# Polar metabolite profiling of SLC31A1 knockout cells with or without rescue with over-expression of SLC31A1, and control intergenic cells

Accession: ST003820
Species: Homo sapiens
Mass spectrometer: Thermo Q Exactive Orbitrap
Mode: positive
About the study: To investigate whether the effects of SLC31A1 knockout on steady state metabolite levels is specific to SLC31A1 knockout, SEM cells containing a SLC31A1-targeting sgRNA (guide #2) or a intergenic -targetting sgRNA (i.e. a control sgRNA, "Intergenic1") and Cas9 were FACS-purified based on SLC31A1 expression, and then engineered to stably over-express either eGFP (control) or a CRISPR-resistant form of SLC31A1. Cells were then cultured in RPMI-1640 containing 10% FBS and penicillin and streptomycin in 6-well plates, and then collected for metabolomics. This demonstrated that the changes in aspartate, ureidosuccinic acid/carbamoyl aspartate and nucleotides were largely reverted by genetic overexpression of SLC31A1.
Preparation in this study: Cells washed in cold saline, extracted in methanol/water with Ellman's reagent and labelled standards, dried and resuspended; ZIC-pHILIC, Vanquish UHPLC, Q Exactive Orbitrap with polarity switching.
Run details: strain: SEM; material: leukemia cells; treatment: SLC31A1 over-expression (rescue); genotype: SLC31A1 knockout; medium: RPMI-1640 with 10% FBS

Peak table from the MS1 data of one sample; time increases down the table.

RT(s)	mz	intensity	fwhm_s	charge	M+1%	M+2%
586	284.032	5.8e5	27	-	-	-
586	516.153	5.6e5	10	-	-	-
586	421.111	5.4e5	8	-	-	-
586	107.053	5.2e5	6	-	-	-
588	184.054	2.6e6	10	-	-	-
588	86.096	2.5e6	10	-	-	-
588	184.094	2.3e6	19	-	-	-
588	264.047	2.1e6	25	-	-	-
588	582.210	1.9e6	10	-	-	-
588	198.053	1.0e6	11	-	-	-
588	602.027	7.9e5	21	-	-	-
588	407.115	5.8e5	6	-	-	-
589	91.784	7.2e5	13	-	-	-
589	80.973	6.0e5	14	-	-	-
589	366.955	5.8e5	8	-	-	-
591	149.057	1.6e6	13	-	-	-
591	131.034	1.4e6	13	-	-	-
591	184.346	1.3e6	18	-	-	-
591	399.075	1.0e6	16	-	-	-
591	148.011	4.7e5	10	-	-	-
591	131.047	4.6e5	14	-	-	-
593	71.073	1.1e6	11	-	-	-
593	288.047	9.1e5	13	-	-	-
593	91.735	5.8e5	18	-	-	-
593	396.164	5.3e5	18	-	-	-
594	148.067	2.8e6	11	-	-	-
594	85.048	1.3e6	13	-	-	-
594	136.064	9.2e5	13	-	-	-
596	184.056	2.7e6	18	-	-	-
596	184.089	2.6e6	21	-	-	-
596	184.103	2.0e6	11	-	-	-
596	366.024	1.9e6	18	-	-	-
596	166.026	1.1e6	21	-	-	-
596	148.013	8.8e5	13	-	-	-
596	183.801	8.4e5	16	-	-	-
596	353.096	8.3e5	18	-	-	-
596	118.050	5.5e5	25	-	-	-
597	184.097	2.1e6	14	-	-	-
597	537.042	1.2e6	30	-	-	-
597	140.011	1.1e6	18	-	-	-
597	265.079	7.6e5	16	-	-	-
600	176.103	2.9e6	11	-	-	-
600	159.076	2.7e6	13	-	-	-
600	340.028	2.2e6	40	-	-	-
600	710.118	1.4e6	8	-	-	-
600	244.165	7.9e5	8	-	-	-
602	691.139	8.1e5	5	-	-	-
602	405.198	6.8e5	10	-	-	-
602	184.143	3.3e5	14	-	-	-
604	162.076	2.0e6	10	-	-	-
604	139.055	1.3e6	13	-	-	-
604	358.122	2.8e5	6	-	-	-
604	74.024	1.9e5	6	-	-	-
605	116.034	3.5e5	11	-	-	-
605	716.157	3.3e5	8	-	-	-
605	359.156	3.3e5	10	-	-	-
605	126.266	2.5e5	6	-	-	-
607	173.021	1.7e6	11	-	-	-
607	510.069	6.9e5	13	-	-	-
607	543.026	4.6e5	16	-	-	-
607	172.116	4.1e5	266	-	-	-
607	475.095	2.6e5	11	-	-	-
607	234.108	2.3e5	11	-	-	-
607	299.100	2.1e5	14	-	-	-
607	84.064	1.9e5	170	-	-	-
608	120.102	2.6e6	30	1	9	-
608	190.071	1.8e6	22	-	-	-
608	491.033	8.9e5	16	1	31	-
608	450.019	8.5e5	11	-	-	-
608	760.586	6.2e5	35	1	51	-
608	115.075	4.6e5	18	-	-	-
608	304.051	4.2e5	13	-	-	-
608	450.005	3.9e5	11	-	-	-
608	172.060	3.3e5	37	-	-	-
608	166.097	3.1e5	235	-	-	-
608	270.054	2.7e5	14	-	-	-
608	266.115	2.5e5	18	-	-	-
608	287.159	2.4e5	11	-	-	-
608	732.554	2.2e5	16	-	-	-
608	489.188	2.2e5	11	-	-	-
608	549.033	2.1e5	10	-	-	-
608	348.070	2.0e5	11	-	-	-
610	321.054	1.8e6	13	-	-	-
610	277.150	1.5e6	11	-	-	-
610	208.082	8.7e5	24	-	-	-
610	111.055	7.9e5	27	-	-	-
610	448.048	6.2e5	11	-	-	-
610	117.066	5.2e5	30	-	-	-
610	118.079	4.8e5	37	-	-	-
610	175.071	4.8e5	11	-	-	-
610	153.000	4.3e5	43	-	-	-
610	119.090	3.8e5	460	-	-	-
610	280.103	3.7e5	19	-	-	-
610	529.047	3.4e5	11	-	-	-
610	291.130	3.2e5	10	-	-	-
610	213.087	2.7e5	16	-	-	-
610	128.082	2.5e5	19	-	-	-
610	442.037	1.9e5	19	-	-	-
610	274.103	1.9e5	21	-	-	-
612	271.104	9.5e5	13	-	-	-
612	171.185	3.6e5	27	-	-	-
612	310.113	2.9e5	14	-	-	-
612	354.337	1.9e5	88	-	-	-
613	83.060	2.9e6	8	-	-	-
613	89.107	6.4e5	46	-	-	-
613	118.065	5.9e5	104	-	-	-
613	468.017	3.2e5	14	-	-	-
613	328.125	2.7e5	13	-	-	-
613	194.066	2.6e5	34	-	-	-
613	256.094	2.3e5	24	-	-	-
613	210.087	2.2e5	56	-	-	-
615	156.077	2.8e6	43	1	10	-
615	165.088	2.2e6	42	-	-	-
615	489.115	2.1e6	14	1	19	-
615	259.092	1.8e6	14	1	12	-
615	116.082	4.0e5	29	-	-	-
615	294.054	3.8e5	67	-	-	-
615	154.044	3.0e5	455	-	-	-
615	170.092	2.7e5	40	-	-	-
615	258.663	2.5e5	26	-	-	-
615	273.119	2.4e5	14	-	-	-
615	260.197	2.4e5	18	-	-	-
615	262.092	2.0e5	13	-	-	-
616	144.982	2.4e6	18	-	-	-
616	205.082	2.1e6	18	1	8	-
616	405.010	1.7e6	13	-	-	-
616	757.090	8.4e5	13	1	29	-
616	112.050	4.7e5	19	-	-	-
616	212.043	4.7e5	13	-	-	-
616	275.135	3.7e5	11	-	-	-
616	431.385	3.3e5	209	-	-	-
616	431.073	3.3e5	11	-	-	-
616	124.041	2.2e5	27	-	-	-
616	184.005	2.1e5	13	-	-	-
616	72.044	2.1e5	24	-	-	-
616	315.059	2.0e5	11	-	-	-
616	365.106	1.9e5	22	-	-	-
616	166.014	1.9e5	10	-	-	-
618	422.036	1.1e6	14	1	13	-
618	270.045	6.4e5	19	-	-	-
618	625.116	5.1e5	14	-	-	-
618	577.091	3.9e5	13	-	-	-
618	170.117	3.1e5	454	-	-	-
618	207.124	2.9e5	255	-	-	-
618	303.178	2.9e5	14	-	-	-
618	250.051	2.3e5	18	-	-	-
618	269.048	2.1e5	14	-	-	-
618	773.153	1.8e5	10	-	-	-
620	138.055	2.4e6	14	1	9	-
620	114.066	1.5e6	13	-	-	-
620	144.065	9.1e5	30	-	-	-
620	324.059	6.8e5	14	-	-	-
620	166.064	4.6e5	16	-	-	-
620	126.055	4.3e5	24	-	-	-
620	615.155	4.1e5	13	-	-	-
620	210.035	2.1e5	11	-	-	-
621	630.072	1.8e6	13	1	23	-
621	652.054	5.8e5	13	1	23	-
621	146.092	5.0e5	30	-	-	-
621	167.068	3.9e5	16	-	-	-
621	134.118	3.9e5	26	-	-	-
621	332.156	2.5e5	14	-	-	-
621	214.180	2.4e5	294	-	-	-
621	674.035	2.1e5	11	-	-	-
621	275.092	2.1e5	14	-	-	-
621	225.123	2.0e5	164	-	-	-
621	241.082	1.8e5	30	-	-	-
623	185.056	2.2e6	13	1	7	-
623	204.097	5.6e5	13	-	-	-
623	78.055	3.5e5	54	-	-	-
623	260.053	2.9e5	11	-	-	-
623	352.321	2.9e5	141	-	-	-
623	227.103	2.4e5	250	-	-	-
623	139.050	2.3e5	62	-	-	-
623	217.082	2.3e5	46	-	-	-
623	178.071	2.2e5	45	-	-	-
623	167.045	2.2e5	14	-	-	-
624	81.045	4.2e5	220	-	-	-
624	166.080	3.1e5	21	-	-	-
624	218.066	2.8e5	34	-	-	-
624	273.254	2.2e5	292	-	-	-
624	289.103	2.0e5	24	-	-	-
626	238.092	3.2e5	24	-	-	-
626	276.191	3.0e5	11	-	-	-
626	262.151	2.0e5	14	-	-	-
628	222.051	5.6e5	11	-	-	-
628	255.009	3.0e5	14	-	-	-
629	171.040	1.3e6	13	-	-	-
629	276.119	9.2e5	21	-	-	-
629	255.065	2.5e5	11	-	-	-
629	185.092	2.2e5	38	-	-	-
629	236.124	2.1e5	14	-	-	-
631	191.066	1.2e6	18	-	-	-
631	868.139	3.1e5	16	-	-	-
631	492.008	2.8e5	18	-	-	-
631	215.066	2.8e5	29	-	-	-
632	254.087	2.6e6	14	1	9	-
632	228.196	1.7e6	452	-	-	-
632	190.107	1.3e6	235	-	-	-
632	277.139	9.5e5	11	-	-	-
